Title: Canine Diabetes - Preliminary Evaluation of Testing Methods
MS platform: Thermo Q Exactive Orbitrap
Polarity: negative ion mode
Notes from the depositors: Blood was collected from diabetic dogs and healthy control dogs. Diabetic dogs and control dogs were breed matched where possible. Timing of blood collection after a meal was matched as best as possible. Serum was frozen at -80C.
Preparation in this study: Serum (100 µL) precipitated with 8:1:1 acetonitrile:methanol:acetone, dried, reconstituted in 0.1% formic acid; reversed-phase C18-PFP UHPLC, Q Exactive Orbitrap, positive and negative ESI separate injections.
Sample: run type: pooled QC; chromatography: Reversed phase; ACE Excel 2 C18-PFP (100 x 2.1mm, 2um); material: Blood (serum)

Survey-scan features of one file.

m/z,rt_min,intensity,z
84.9902,0.64,4.7e5,-
156.9754,0.64,3.5e6,1
362.9409,0.64,1.5e6,1
424.9201,0.64,7.1e5,1
446.9045,0.64,6.8e5,1
290.9347,0.64,5.8e5,1
246.9448,0.64,1.9e6,1
314.9324,0.65,1.8e6,1
382.9197,0.65,6.0e5,1
450.9073,0.65,4.8e5,-
792.8605,0.66,6.0e5,1
672.8593,0.67,1.6e6,1
724.8728,0.67,1.0e6,1
808.8344,0.67,9.4e5,1
876.8216,0.67,6.1e5,1
248.9603,0.67,2.8e7,1
316.9477,0.67,2.0e7,1
180.9730,0.67,1.5e7,1
384.9353,0.67,1.1e7,1
452.9229,0.67,7.8e6,1
520.9101,0.67,4.8e6,1
332.9218,0.67,4.5e6,1
468.8968,0.67,4.0e6,1
400.9092,0.67,3.7e6,1
264.9343,0.67,3.7e6,1
536.8841,0.67,3.4e6,1
588.8976,0.67,3.3e6,1
604.8717,0.67,2.6e6,1
656.8852,0.67,1.7e6,1
740.8467,0.67,1.3e6,1
484.8710,0.67,9.5e5,1
552.8581,0.67,9.0e5,1
620.8452,0.67,8.6e5,1
688.8326,0.67,7.4e5,1
756.8203,0.67,6.5e5,1
416.8832,0.67,5.8e5,1
824.8081,0.67,5.2e5,1
112.9856,0.67,8.1e7,1
128.9596,0.67,2.8e6,1
196.9469,0.67,7.5e5,-
348.8956,0.67,5.4e5,-
510.8815,0.68,1.3e6,-
578.8690,0.68,8.8e5,-
594.8425,0.68,7.4e5,-
646.8564,0.68,5.6e5,-
662.8302,0.68,5.2e5,-
306.9191,0.68,7.6e6,1
374.9065,0.68,3.4e6,1
442.8943,0.68,2.1e6,1
322.8929,0.68,1.9e6,1
390.8806,0.68,1.3e6,-
458.8682,0.68,1.3e6,-
526.8553,0.68,9.3e5,-
500.8531,0.68,8.1e5,-
392.8779,0.68,6.1e5,-
568.8393,0.68,5.8e5,-
460.8658,0.68,5.5e5,-
584.8141,0.68,5.5e5,-
518.8237,0.68,4.8e5,-
238.9316,0.68,9.4e6,1
364.8777,0.68,1.9e6,1
254.9056,0.68,1.5e6,-
432.8653,0.68,1.1e6,-
448.8395,0.68,7.6e5,-
434.8623,0.68,7.6e5,-
516.8267,0.68,6.6e5,-
450.8368,0.68,5.9e5,-
502.8498,0.68,5.1e5,-
492.8212,0.68,5.1e5,-
296.8902,0.69,5.4e6,1
170.9442,0.69,4.6e6,1
380.8516,0.69,9.8e5,-
424.8338,0.69,7.5e5,-
382.8489,0.69,6.8e5,-
422.8368,0.69,6.8e5,-
300.8841,0.69,5.8e5,-
256.9027,0.69,5.7e5,-
506.7979,0.69,5.1e5,-
508.7950,0.69,4.7e5,-
228.9028,0.69,5.9e6,1
354.8491,0.69,1.4e6,-
290.8556,0.69,1.4e6,-
356.8460,0.69,1.2e6,-
232.8967,0.69,6.5e5,-
440.8077,0.69,5.7e5,-
414.8048,0.69,5.1e5,-
498.7665,0.69,4.8e5,-
102.9566,0.69,3.2e7,1
286.8614,0.69,4.3e6,1
276.8326,0.69,2.5e6,-
312.8643,0.69,1.8e6,-
162.9125,0.69,1.6e6,-
314.8614,0.69,1.3e6,-
372.8199,0.69,9.8e5,-
346.8171,0.69,9.3e5,-
222.8681,0.69,8.9e5,-
370.8229,0.69,8.6e5,-
344.8201,0.69,7.4e5,-
438.8106,0.69,5.5e5,-
278.8296,0.70,3.2e6,-
